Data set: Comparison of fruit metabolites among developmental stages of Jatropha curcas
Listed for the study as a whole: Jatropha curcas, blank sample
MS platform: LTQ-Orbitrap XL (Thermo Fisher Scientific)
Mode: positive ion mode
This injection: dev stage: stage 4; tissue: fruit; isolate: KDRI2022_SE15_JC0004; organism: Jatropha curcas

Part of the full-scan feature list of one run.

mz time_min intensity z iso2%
378.959 5.29 4.2e5 - -
124.922 5.29 1.8e5 - -
146.165 5.29 1.3e5 - -
234.181 5.29 1.2e5 - -
607.266 5.29 4.9e4 - -
829.393 5.32 1.7e5 2 -
223.025 5.32 9.3e4 - -
320.866 5.32 8.5e4 - -
236.905 5.32 7.6e4 - -
848.371 5.32 6.9e4 2 -
209.009 5.32 6.8e4 - -
171.053 5.32 6.4e4 - -
198.922 5.32 5.9e4 - -
185.069 5.32 5.8e4 - -
228.909 5.32 5.4e4 - -
258.980 5.32 5.2e4 - -
282.883 5.32 4.5e4 - -
196.869 5.35 4.2e5 - -
429.241 5.35 1.7e5 1 -
647.237 5.35 1.6e5 1 -
321.219 5.35 1.5e5 1 -
189.053 5.35 5.5e4 - -
464.727 5.38 5.2e5 - -
214.841 5.38 5.2e5 - -
548.688 5.38 4.4e5 - -
364.791 5.38 3.6e5 - -
382.764 5.38 3.4e5 - -
280.830 5.38 3.0e5 - -
632.650 5.38 3.0e5 - -
298.802 5.38 2.9e5 - -
448.753 5.38 2.9e5 - -
532.714 5.38 2.7e5 - -
466.725 5.38 2.3e5 - -
716.611 5.38 2.3e5 - -
550.686 5.38 2.1e5 - -
700.637 5.38 2.1e5 - -
616.676 5.38 1.8e5 - -
634.648 5.38 1.7e5 - -
718.609 5.38 1.6e5 - -
784.599 5.38 1.6e5 - -
800.573 5.38 1.5e5 - -
868.561 5.38 1.4e5 - -
802.571 5.38 1.3e5 - -
702.635 5.38 1.0e5 - -
534.712 5.38 9.6e4 - -
201.089 5.38 9.4e4 - -
786.597 5.38 9.4e4 - -
870.558 5.38 9.2e4 - -
450.751 5.38 9.2e4 - -
618.674 5.38 8.5e4 - -
886.533 5.41 1.1e5 - -
952.523 5.41 8.8e4 - -
1038.482 5.41 8.6e4 - -
706.645 5.41 7.9e4 - -
790.607 5.41 7.1e4 - -
698.658 5.41 5.9e4 - -
629.672 5.41 5.7e4 - -
749.625 5.41 5.1e4 - -
287.162 5.41 4.9e4 - -
426.823 5.43 1.5e5 - -
678.707 5.43 1.3e5 - -
258.900 5.43 1.2e5 - -
932.590 5.43 7.5e4 - -
764.667 5.43 6.4e4 - -
206.880 5.43 5.9e4 - -
680.705 5.43 5.9e4 - -
290.838 5.43 5.8e4 - -
896.598 5.43 5.5e4 1 -
596.743 5.43 5.2e4 - -
653.699 5.43 5.0e4 - -
862.605 5.46 4.6e5 1 73
745.648 5.46 2.3e5 1 24
510.784 5.46 1.6e5 - -
828.611 5.46 1.5e5 - -
846.631 5.46 1.5e5 - -
744.649 5.46 1.5e5 - -
762.669 5.46 1.4e5 - -
912.573 5.46 1.4e5 - -
905.585 5.46 1.2e5 1 -
594.746 5.46 1.2e5 - -
930.592 5.46 1.1e5 - -
737.661 5.46 1.1e5 1 -
342.861 5.46 1.0e5 - -
660.687 5.46 9.1e4 - -
848.629 5.46 8.9e4 - -
209.105 5.46 8.8e4 - -
954.553 5.46 8.3e4 - -
990.546 5.46 8.2e4 - -
989.546 5.46 8.0e4 - -
820.624 5.46 7.8e4 - -
1014.554 5.46 7.5e4 - -
904.585 5.46 7.1e4 - -
1034.524 5.46 6.6e4 - -
1016.552 5.46 6.1e4 - -
988.547 5.46 5.1e4 - -
746.150 5.46 4.7e4 - -
108.949 5.46 4.7e4 - -
1124.475 5.46 4.5e4 1 -
1284.412 5.46 4.4e4 - -
778.643 5.49 5.1e5 1 64
